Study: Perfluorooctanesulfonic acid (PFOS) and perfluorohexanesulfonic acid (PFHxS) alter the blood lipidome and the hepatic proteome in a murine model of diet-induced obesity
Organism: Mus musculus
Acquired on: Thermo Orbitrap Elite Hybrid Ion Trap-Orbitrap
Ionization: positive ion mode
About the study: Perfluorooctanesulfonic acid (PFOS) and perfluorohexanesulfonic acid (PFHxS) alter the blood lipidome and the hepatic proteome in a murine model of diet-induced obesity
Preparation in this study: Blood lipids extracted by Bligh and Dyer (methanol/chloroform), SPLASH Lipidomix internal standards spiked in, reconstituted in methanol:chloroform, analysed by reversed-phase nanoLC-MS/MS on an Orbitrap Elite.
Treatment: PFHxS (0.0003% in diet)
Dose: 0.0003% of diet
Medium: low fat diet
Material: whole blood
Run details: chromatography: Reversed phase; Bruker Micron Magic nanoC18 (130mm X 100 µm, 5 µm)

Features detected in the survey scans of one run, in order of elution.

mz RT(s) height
409.115 2011 1.5e3
594.339 2011 1.4e3
363.022 2011 1.3e3
558.317 2011 9.8e2
391.173 2011 9.8e2
449.287 2011 6.1e2
365.136 2013 2.4e3
415.093 2013 2.1e3
547.057 2013 2.1e3
393.189 2013 1.7e3
375.215 2013 1.5e3
503.318 2013 1.2e3
352.239 2013 1.2e3
383.098 2013 1.0e3
439.230 2013 9.2e2
385.219 2013 9.0e2
363.251 2013 7.1e2
381.278 2015 7.8e3
351.178 2015 4.8e3
431.261 2015 4.5e3
438.196 2015 3.8e3
373.081 2015 2.6e3
396.068 2015 1.8e3
395.204 2015 1.3e3
369.125 2015 1.3e3
576.328 2015 1.1e3
477.034 2015 1.0e3
427.147 2015 8.2e2
354.040 2015 6.9e2
397.042 2017 4.5e3
421.329 2017 2.3e3
365.106 2017 1.9e3
353.194 2017 1.5e3
407.241 2017 1.4e3
423.235 2017 1.4e3
379.263 2017 1.4e3
363.141 2017 1.3e3
443.047 2017 9.3e2
590.308 2017 9.2e2
447.345 2017 8.7e2
383.148 2017 8.3e2
416.285 2017 6.8e2
425.287 2018 1.1e4
399.020 2018 9.4e3
401.036 2018 3.7e3
417.039 2018 1.8e3
405.188 2018 1.4e3
350.202 2018 1.1e3
369.225 2018 1.0e3
373.140 2018 9.2e2
400.057 2018 8.7e2
475.018 2022 3.9e3
366.225 2022 2.8e3
397.275 2022 1.8e3
397.183 2022 1.2e3
387.097 2022 1.2e3
351.086 2022 8.9e2
426.218 2022 8.4e2
455.224 2025 4.8e3
414.061 2025 4.0e3
503.133 2025 2.9e3
361.162 2025 1.7e3
358.048 2025 1.2e3
395.168 2025 1.1e3
375.178 2025 1.1e3
532.118 2025 8.0e2
675.438 2025 7.8e2
396.262 2025 7.1e2
363.177 2027 3.1e3
564.089 2027 1.3e3
387.235 2027 7.6e2
491.050 2031 9.5e3
383.155 2031 2.1e3
389.193 2031 1.3e3
699.929 2031 1.0e3
459.096 2031 8.9e2
376.643 2031 8.6e2
352.218 2031 8.0e2
517.064 2031 7.7e2
653.332 2031 7.3e2
425.251 2031 6.5e2
365.193 2033 3.2e3
391.209 2033 2.0e3
381.260 2033 1.7e3
361.198 2033 1.6e3
382.100 2033 1.1e3
614.386 2033 9.4e2
403.209 2033 9.3e2
353.070 2033 7.3e2
395.259 2036 3.7e3
379.268 2036 3.2e3
421.232 2036 2.2e3
353.146 2036 1.7e3
501.109 2036 1.5e3
419.204 2036 9.4e2
537.338 2036 8.0e2
389.251 2039 9.4e3
351.214 2039 3.6e3
563.088 2039 2.6e3
352.267 2039 2.5e3
457.128 2039 2.2e3
419.994 2039 2.2e3
415.232 2039 1.6e3
567.047 2039 1.6e3
393.243 2039 9.6e2
721.942 2039 9.4e2
376.709 2039 9.3e2
421.183 2039 9.1e2
375.816 2039 8.2e2
375.948 2039 6.8e2
353.172 2042 1.1e4
363.214 2042 1.5e3
359.219 2042 1.1e3
475.036 2042 1.0e3
443.083 2042 9.0e2
744.456 2042 8.7e2
467.224 2042 8.5e2
560.333 2042 8.2e2
471.220 2042 7.7e2
367.136 2044 9.6e3
374.114 2044 5.7e3
425.214 2044 3.3e3
375.155 2044 3.1e3
405.225 2044 1.6e3
537.148 2044 1.3e3
375.872 2044 8.0e2
375.846 2044 8.0e2
480.156 2049 4.5e3
552.328 2049 2.8e3
417.016 2049 2.6e3
433.277 2049 2.4e3
420.992 2049 1.8e3
623.154 2049 1.6e3
376.658 2049 1.3e3
375.860 2049 1.2e3
456.120 2049 1.1e3
376.691 2049 9.9e2
427.089 2049 8.8e2
393.014 2052 9.8e3
418.995 2052 7.8e3
353.100 2052 6.2e3
427.059 2052 4.7e3
521.116 2052 2.8e3
357.260 2052 2.4e3
375.971 2052 1.2e3
395.105 2052 9.3e2
362.326 2052 9.0e2
421.256 2052 8.8e2
517.227 2052 8.2e2
605.135 2052 7.7e2
358.248 2054 1.4e4
373.099 2054 1.1e4
501.076 2054 8.2e3
353.040 2054 7.9e3
430.888 2054 5.5e3
473.039 2054 5.4e3
432.885 2054 3.1e3
428.891 2054 2.8e3
397.078 2054 2.8e3
447.099 2054 2.1e3
433.047 2054 1.8e3
434.882 2054 1.7e3
371.163 2054 1.6e3
361.266 2054 1.6e3
461.212 2054 1.3e3
395.242 2054 1.2e3
376.734 2054 1.2e3
565.088 2054 1.2e3
649.240 2054 1.2e3
517.048 2054 1.1e3
419.315 2054 1.1e3
359.204 2054 1.1e3
445.313 2054 8.3e2
427.000 2054 7.9e2
457.098 2056 3.9e3
371.241 2056 3.4e3
416.069 2056 1.5e3
376.719 2056 1.3e3
352.981 2056 1.2e3
396.976 2056 1.0e3
359.183 2056 9.8e2
658.913 2056 8.9e2
389.230 2056 8.0e2
396.262 2056 7.8e2
554.174 2058 9.8e3
455.119 2058 3.1e3
361.234 2058 2.2e3
443.031 2058 1.7e3
425.128 2058 9.8e2
350.287 2058 8.4e2
507.083 2058 7.9e2
538.349 2058 7.6e2
403.209 2058 7.0e2
467.032 2058 6.8e2
376.628 2058 6.8e2
531.129 2060 1.2e4
365.170 2060 5.6e3
563.374 2060 2.4e3
376.574 2060 1.0e3
391.140 2060 7.0e2
